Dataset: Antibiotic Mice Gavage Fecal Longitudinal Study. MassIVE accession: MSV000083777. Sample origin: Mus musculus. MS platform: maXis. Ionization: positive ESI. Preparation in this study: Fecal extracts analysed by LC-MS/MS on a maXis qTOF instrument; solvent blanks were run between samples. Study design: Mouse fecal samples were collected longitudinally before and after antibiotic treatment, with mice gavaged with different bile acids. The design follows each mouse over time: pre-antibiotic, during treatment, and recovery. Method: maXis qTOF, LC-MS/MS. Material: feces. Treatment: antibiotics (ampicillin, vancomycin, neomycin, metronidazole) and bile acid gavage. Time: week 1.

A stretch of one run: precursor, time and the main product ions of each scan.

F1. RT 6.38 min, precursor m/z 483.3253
strong (>30%): 184.0721 308.2915
medium (5-30%): 104.1076 124.9993 185.0792 309.2991
weak (<5%): 86.0968 121.0951 258.1125 299.2566 464.3111

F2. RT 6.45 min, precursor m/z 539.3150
strong (>30%): 104.1074 483.2470
medium (5-30%): 146.9828 337.2743 484.2524
weak (<5%): 105.1122 338.2801 502.3280

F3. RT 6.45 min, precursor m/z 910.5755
strong (>30%): 542.3223 543.3242
medium (5-30%): 104.1070 483.2490 484.2553 520.3375
weak (<5%): 184.0752 485.2597 542.1850 542.2485 544.3212

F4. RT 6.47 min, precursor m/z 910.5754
strong (>30%): 483.2510 542.3239
medium (5-30%): 104.1074 177.0581 520.3359 543.3168
weak (<5%): 143.1092 181.1249 183.1308 184.0684 333.2104 483.1349 484.2773 907.9102

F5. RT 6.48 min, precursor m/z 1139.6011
strong (>30%): 520.3372 521.3468
medium (5-30%): 104.1033 177.0533 520.2739 522.3387 542.2826 542.3213
weak (<5%): 184.0719 244.0915 284.3104 373.2539 521.2512

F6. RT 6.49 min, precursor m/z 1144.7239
strong (>30%): 520.3390
medium (5-30%): 521.3448 522.3409 542.3179
weak (<5%): 169.0721 177.0564 184.0714 523.3531 531.2198 543.2953 544.3214 563.3422 566.2396 649.3045

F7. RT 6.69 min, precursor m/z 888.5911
strong (>30%): 518.3186
medium (5-30%): 104.1076 459.2483 460.2448 519.3273 520.3246
weak (<5%): 104.0873 105.1087 177.0579 184.0710 496.3535 523.2498

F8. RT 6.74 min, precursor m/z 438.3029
strong (>30%): 266.2831
medium (5-30%): 98.9818 107.0910 109.0993 117.0811 136.0117 144.0995 147.1134 161.1314 218.1895 267.2855 284.2983 285.2980 364.2773

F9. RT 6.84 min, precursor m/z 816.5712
strong (>30%): 104.1089 485.2625 544.3376
medium (5-30%): 486.2664 545.3364
weak (<5%): 86.0980 87.0999 184.0451 327.2148 497.3495 522.3676 543.3347 544.2512 546.3448

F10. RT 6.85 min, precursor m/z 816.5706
strong (>30%): 544.3340
medium (5-30%): 104.1061 162.0466 184.0751 309.2300 340.1667 413.3238 466.2590 485.2644 486.2705 518.3258 532.1420 545.3417
weak (<5%): 538.2941

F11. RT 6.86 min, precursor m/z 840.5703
strong (>30%): 544.3358
medium (5-30%): 104.1059 485.2628 486.2750 545.3393
weak (<5%): 95.0862 105.1080 146.9808 221.0605 285.1436 483.1053 485.1879 544.2625 546.3381

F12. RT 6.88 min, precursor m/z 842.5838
strong (>30%): 104.1085 485.2582 544.3389 545.3443
medium (5-30%): 486.2668 542.3073 546.3470
weak (<5%): 102.0914 104.0887 120.0828 201.1632 512.2329 547.3043 689.0140

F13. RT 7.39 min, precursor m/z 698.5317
strong (>30%): 346.2706 347.2178 375.2485
medium (5-30%): 346.2045 347.2706 348.2203 349.2318
weak (<5%): 177.0538 344.2184 375.1970 376.2454 377.2623 406.1988 695.5030

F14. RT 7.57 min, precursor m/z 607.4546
strong (>30%): 165.0922 337.2346 607.4592
medium (5-30%): 141.0192 166.0924 338.2375
weak (<5%): 81.0731 97.0877 137.0944 151.0746 191.1095 199.0168 205.1210 335.1408

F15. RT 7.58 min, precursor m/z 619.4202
strong (>30%): 477.9920 540.0047
medium (5-30%): 165.0845 199.1460 274.9335 333.9412 351.9478 393.9749 413.9759 415.9659 455.9848 475.9846 541.0086 558.0170

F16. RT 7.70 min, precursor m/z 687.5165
strong (>30%): 333.2378 377.2639
medium (5-30%): 334.2389 378.2633
weak (<5%): 95.0834 116.0709 120.0839 233.1640 334.0498 335.2184 335.2462 379.2691 412.2292 685.5165

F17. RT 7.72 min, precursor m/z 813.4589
strong (>30%): 377.2667
medium (5-30%): 246.2265 263.2300 337.2753 338.2676 378.2755 413.1756 414.1740 443.1917 445.1641 457.2819
weak (<5%): 387.1529 393.2731 394.2733

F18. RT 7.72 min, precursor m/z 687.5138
strong (>30%): 333.2383
medium (5-30%): 116.0701 310.1723 334.2383 335.2519 377.2669 378.2772
weak (<5%): 133.1080 145.1011 218.2000 314.0823 318.2096 333.1837 461.3432

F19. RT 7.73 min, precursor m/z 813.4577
strong (>30%): 377.2650
medium (5-30%): 184.0728 246.2316 337.2693 338.2775 375.2485 378.2763 387.1593 413.1772 455.2242 457.2963
weak (<5%): 401.1382 443.1765 459.2626

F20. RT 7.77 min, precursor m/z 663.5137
strong (>30%): 309.2393 377.2638
medium (5-30%): 310.2380 378.2690 379.2704 661.4564
weak (<5%): 203.1079 273.1862 310.2045 311.2487 327.2687 333.2419 353.2219 661.4044

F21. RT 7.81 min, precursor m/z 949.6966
strong (>30%): 383.3636
medium (5-30%): 147.1119 189.1623 215.1767 243.2121 245.2245 263.2376 264.2410 337.2789 338.2728 377.2614 384.3654 401.3698 402.3812

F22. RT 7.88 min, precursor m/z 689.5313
strong (>30%): 377.2650
medium (5-30%): 331.2220 332.2260 335.2537 336.2604 378.2714
weak (<5%): 282.2771 333.2511 377.1641 379.2643 687.4125

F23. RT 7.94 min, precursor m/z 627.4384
strong (>30%): 325.2122 326.2132
medium (5-30%): 91.0563 131.0865 149.0909 170.0954 173.1158 192.0413 279.2311 323.1928 331.2188 343.2213 401.2971 625.3969

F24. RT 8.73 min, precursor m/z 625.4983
strong (>30%): 622.0282 623.0300
medium (5-30%): 393.9652 475.9956 477.9880 540.0071
weak (<5%): 279.2274 291.9435 297.2469 333.9481 413.9778 494.0028 541.0057 558.0046

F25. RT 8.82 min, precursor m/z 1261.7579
strong (>30%): 366.1378
medium (5-30%): 204.0846 205.0906 367.1425
weak (<5%): 150.0639 186.0751 187.0835 366.0543 368.1500 690.2340

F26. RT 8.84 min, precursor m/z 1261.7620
strong (>30%): 366.1380
medium (5-30%): 204.0856 205.0930 367.1428
weak (<5%): 144.0677 186.0717 368.1462 734.5994

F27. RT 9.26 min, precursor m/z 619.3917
strong (>30%): 181.1236 477.9814 540.0065 558.0172
medium (5-30%): 125.0586 163.1144 231.1338 269.9376 292.9301 393.9709 395.9669 415.9757 455.9797 475.9950

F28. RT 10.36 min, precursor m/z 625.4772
strong (>30%): 622.0280
medium (5-30%): 455.9774 477.9889 540.0046 541.0001 623.0297
weak (<5%): 269.9346 281.2961 416.9678 457.9798 475.9933 476.9873 478.9890 558.0168

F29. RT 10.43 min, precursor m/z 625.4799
strong (>30%): 622.0297 623.0302
medium (5-30%): 477.9957 540.0129
weak (<5%): 93.0686 115.0908 247.9270 394.9660 456.0053 457.9905 541.0192 558.0295 559.0081 621.9114

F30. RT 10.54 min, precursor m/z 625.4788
strong (>30%): 622.0293
medium (5-30%): 393.9727 477.9731 478.9913 539.9996 559.0213 623.0370
weak (<5%): 314.9427 330.2094 333.9310 351.9605 353.9894 412.9886 621.9455

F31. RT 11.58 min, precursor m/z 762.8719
strong (>30%): 117.0892 157.1218 175.1337 186.1236 215.1439 226.9501 273.1799 380.2396 438.2925 447.2941 467.3049 621.4174 639.4953 737.5071

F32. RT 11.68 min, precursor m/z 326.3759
strong (>30%): 186.2197 326.3747
medium (5-30%): 85.1027 184.1989 187.2257 250.1055

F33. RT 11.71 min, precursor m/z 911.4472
strong (>30%): 226.9513
medium (5-30%): 124.0874 158.9651 247.1644 294.9413
weak (<5%): 208.9451 247.1374 295.1416

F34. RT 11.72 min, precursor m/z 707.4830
strong (>30%): 639.4985 640.4952
medium (5-30%): 90.9660 158.9651 162.0237 222.8783 303.2303 359.2589 495.2587 496.2768 551.3191 607.3867 641.5081 705.4792

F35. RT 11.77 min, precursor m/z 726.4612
strong (>30%): 685.4346 686.4378
medium (5-30%): 687.4395

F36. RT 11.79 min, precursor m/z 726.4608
strong (>30%): 685.4351 686.4384
medium (5-30%): 687.4390 688.4464
weak (<5%): 226.9578 685.2932 685.3514 686.3616 687.3650

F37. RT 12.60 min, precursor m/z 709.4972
strong (>30%): 641.5109 642.5198
medium (5-30%): 91.9790 337.2673 353.2418 488.2267 643.5248
weak (<5%): 298.0275 303.2287
